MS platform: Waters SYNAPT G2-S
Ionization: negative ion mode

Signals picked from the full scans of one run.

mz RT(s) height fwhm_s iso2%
1000.268 15 1.0e3 9 -
808.120 19 8.0e3 8 -
403.556 21 1.8e4 11 -
456.862 21 5.1e3 15 -
852.086 21 3.7e3 11 -
830.101 21 3.7e3 11 -
460.839 21 3.4e3 13 -
922.048 21 3.2e3 15 -
855.063 21 2.4e3 25 -
189.932 21 1.7e3 17 -
410.863 21 1.6e3 17 -
448.006 21 1.5e3 13 -
292.928 21 1.1e3 11 -
248.961 23 1.2e5 9 -
316.948 23 9.9e4 9 -
384.936 23 6.1e4 9 -
112.986 23 6.0e4 9 -
452.923 23 5.6e4 9 -
520.911 23 4.9e4 9 -
394.891 23 3.9e4 9 17
588.899 23 3.8e4 9 -
180.973 23 3.8e4 9 -
326.904 23 3.3e4 9 16
242.944 23 3.3e4 11 -
378.919 23 3.0e4 9 -
310.931 23 2.2e4 9 -
258.916 23 2.1e4 9 10
226.966 23 2.1e4 9 -
514.894 23 1.9e4 9 -
158.979 23 1.9e4 11 -
425.289 23 1.8e4 9 -
446.906 23 1.6e4 9 -
582.882 23 1.6e4 9 -
294.954 23 1.6e4 9 -
362.942 23 1.5e4 9 -
534.843 23 1.1e4 9 -
598.854 23 1.1e4 9 -
238.932 23 1.1e4 9 -
398.868 23 1.1e4 9 -
306.919 23 1.1e4 9 -
462.879 23 1.0e4 9 -
602.831 23 9.3e3 9 -
466.856 23 8.8e3 9 -
114.989 23 8.2e3 13 25
530.867 23 7.6e3 9 -
331.842 23 7.5e3 9 -
224.804 23 7.3e3 11 -
666.842 23 7.1e3 9 -
330.880 23 7.0e3 11 -
254.926 23 6.4e3 9 -
329.844 23 5.9e3 9 -
231.946 23 5.6e3 9 -
440.887 23 5.5e3 13 -
322.914 23 5.4e3 9 -
226.801 23 5.4e3 9 -
508.876 23 5.0e3 11 -
524.849 23 4.7e3 11 -
333.840 23 4.6e3 11 -
576.863 23 4.1e3 9 -
381.089 23 4.1e3 15 -
368.891 23 4.0e3 9 -
165.979 23 4.0e3 11 -
233.944 23 4.0e3 9 -
390.900 23 3.9e3 9 -
592.837 23 3.9e3 9 -
208.961 23 3.8e3 11 -
228.964 23 3.7e3 7 -
951.001 23 3.7e3 13 -
276.949 23 3.4e3 9 -
376.884 23 3.4e3 7 -
660.824 23 3.3e3 9 -
240.929 23 3.3e3 9 -
596.814 23 3.2e3 9 -
472.835 23 3.2e3 15 -
424.912 23 2.8e3 9 -
102.957 23 2.8e3 9 -
540.822 23 2.8e3 19 -
300.904 23 2.7e3 11 -
528.827 23 2.7e3 11 -
186.939 23 2.7e3 15 -
612.787 23 2.7e3 9 -
129.976 23 2.5e3 11 -
358.875 23 2.5e3 11 -
192.929 23 2.4e3 21 -
277.123 23 2.4e3 9 -
728.813 23 2.3e3 9 -
325.908 23 2.3e3 9 -
232.915 23 2.3e3 9 -
284.929 23 2.2e3 9 -
904.996 23 2.1e3 11 -
372.901 23 2.1e3 15 -
330.899 23 2.1e3 9 -
492.898 23 2.0e3 9 -
274.885 23 1.9e3 13 -
676.797 23 1.9e3 9 -
257.919 23 1.9e3 13 -
972.982 23 1.8e3 9 -
197.964 23 1.7e3 7 -
411.881 23 1.7e3 15 -
318.873 23 1.7e3 11 -
